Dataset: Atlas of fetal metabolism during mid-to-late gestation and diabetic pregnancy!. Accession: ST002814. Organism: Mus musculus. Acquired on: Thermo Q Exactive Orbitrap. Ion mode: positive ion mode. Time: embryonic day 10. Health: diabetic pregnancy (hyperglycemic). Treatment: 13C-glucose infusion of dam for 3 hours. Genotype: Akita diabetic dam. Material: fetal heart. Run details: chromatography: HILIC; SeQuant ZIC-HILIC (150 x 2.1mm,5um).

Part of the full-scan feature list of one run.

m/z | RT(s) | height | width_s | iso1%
232.1186 | 236 | 3.2e4 | 127 | -
178.1338 | 236 | 2.8e4 | 22 | -
254.1242 | 236 | 2.0e4 | 35 | -
211.1183 | 236 | 1.9e4 | 32 | -
246.0982 | 236 | 1.8e4 | 32 | -
136.0405 | 236 | 1.6e4 | 32 | -
226.0829 | 239 | 1.1e5 | 38 | -
166.1103 | 239 | 1.0e5 | 25 | -
385.1977 | 239 | 7.0e4 | 25 | -
298.1153 | 239 | 6.6e4 | 41 | -
198.1343 | 239 | 4.1e4 | 35 | -
303.1347 | 239 | 4.1e4 | 54 | -
288.0923 | 239 | 4.1e4 | 32 | -
166.0570 | 239 | 3.9e4 | 28 | -
248.1705 | 239 | 3.8e4 | 184 | -
263.1107 | 239 | 3.5e4 | 41 | -
143.1184 | 239 | 3.5e4 | 38 | -
210.1150 | 239 | 3.2e4 | 35 | -
293.0476 | 239 | 2.7e4 | 31 | -
165.0764 | 239 | 2.6e4 | 80 | -
171.1382 | 239 | 2.3e4 | 54 | -
246.1456 | 239 | 2.3e4 | 61 | -
189.0877 | 239 | 2.0e4 | 48 | -
117.0665 | 239 | 1.7e4 | 38 | -
182.0818 | 239 | 1.5e4 | 42 | -
142.0868 | 243 | 1.3e5 | 48 | -
237.0875 | 243 | 1.2e5 | 25 | -
166.0633 | 243 | 1.2e5 | 25 | -
300.1215 | 243 | 1.1e5 | 54 | -
166.0301 | 243 | 9.1e4 | 22 | -
210.0509 | 243 | 4.9e4 | 31 | -
383.2185 | 243 | 4.7e4 | 136 | -
404.2192 | 243 | 4.6e4 | 32 | -
166.0964 | 243 | 4.5e4 | 22 | -
168.0909 | 243 | 4.0e4 | 22 | -
152.0382 | 243 | 4.0e4 | 41 | -
167.0678 | 243 | 3.3e4 | 22 | -
192.0873 | 243 | 3.0e4 | 54 | -
652.3782 | 243 | 3.0e4 | 28 | 48
167.0338 | 243 | 2.8e4 | 22 | -
131.0498 | 243 | 2.3e4 | 28 | -
276.1449 | 243 | 2.2e4 | 54 | -
207.0401 | 243 | 2.1e4 | 41 | -
244.0643 | 243 | 2.1e4 | 22 | -
365.2080 | 243 | 2.0e4 | 96 | -
177.1127 | 243 | 1.9e4 | 54 | -
350.1371 | 243 | 1.6e4 | 15 | -
127.0508 | 243 | 1.6e4 | 41 | -
191.0456 | 243 | 1.2e4 | 12 | -
180.0331 | 246 | 1.9e5 | 35 | -
377.1750 | 246 | 1.7e5 | 28 | 18
294.1554 | 246 | 1.3e5 | 35 | 25
270.1553 | 246 | 1.1e5 | 41 | -
205.0481 | 246 | 9.5e4 | 44 | -
149.0813 | 246 | 9.0e4 | 35 | -
141.0663 | 246 | 7.0e4 | 45 | -
476.2309 | 246 | 4.8e4 | 19 | -
400.1621 | 246 | 4.4e4 | 41 | -
149.0603 | 246 | 4.3e4 | 28 | -
406.1345 | 246 | 4.0e4 | 22 | -
188.0688 | 246 | 3.9e4 | 35 | -
382.2013 | 246 | 3.8e4 | 120 | -
103.0550 | 246 | 3.8e4 | 28 | -
324.1297 | 246 | 3.6e4 | 38 | -
331.1659 | 246 | 3.4e4 | 19 | -
150.0766 | 246 | 3.3e4 | 35 | -
266.1402 | 246 | 2.8e4 | 38 | -
195.0886 | 246 | 2.8e4 | 146 | -
157.1705 | 246 | 2.7e4 | 41 | -
125.0603 | 246 | 2.3e4 | 32 | -
526.2198 | 246 | 2.3e4 | 22 | -
364.1781 | 246 | 2.1e4 | 12 | -
140.0711 | 246 | 2.1e4 | 90 | -
472.1823 | 246 | 2.0e4 | 19 | -
117.1029 | 246 | 2.0e4 | 44 | -
212.1157 | 246 | 2.0e4 | 19 | -
336.1934 | 246 | 2.0e4 | 79 | -
276.1272 | 246 | 1.8e4 | 54 | -
182.0488 | 246 | 1.8e4 | 44 | -
394.1895 | 246 | 1.8e4 | 22 | -
415.2121 | 246 | 1.4e4 | 48 | -
84.0817 | 246 | 1.4e4 | 22 | -
448.1756 | 246 | 1.1e4 | 22 | -
160.0974 | 249 | 2.7e5 | 58 | 13
258.0817 | 249 | 1.8e5 | 28 | -
114.0557 | 249 | 1.5e5 | 32 | -
216.1237 | 249 | 1.3e5 | 25 | -
101.0605 | 249 | 1.1e5 | 32 | -
328.1780 | 249 | 9.2e4 | 25 | 18
302.1605 | 249 | 8.2e4 | 22 | -
166.1425 | 249 | 8.0e4 | 19 | -
167.0840 | 249 | 6.0e4 | 25 | -
311.1516 | 249 | 4.9e4 | 22 | -
257.0856 | 249 | 4.8e4 | 25 | -
166.1155 | 249 | 4.7e4 | 16 | -
83.0501 | 249 | 3.8e4 | 22 | -
166.0279 | 249 | 3.7e4 | 22 | -
131.0709 | 249 | 3.4e4 | 35 | -
167.1483 | 249 | 2.6e4 | 22 | -
265.1400 | 249 | 2.6e4 | 35 | -
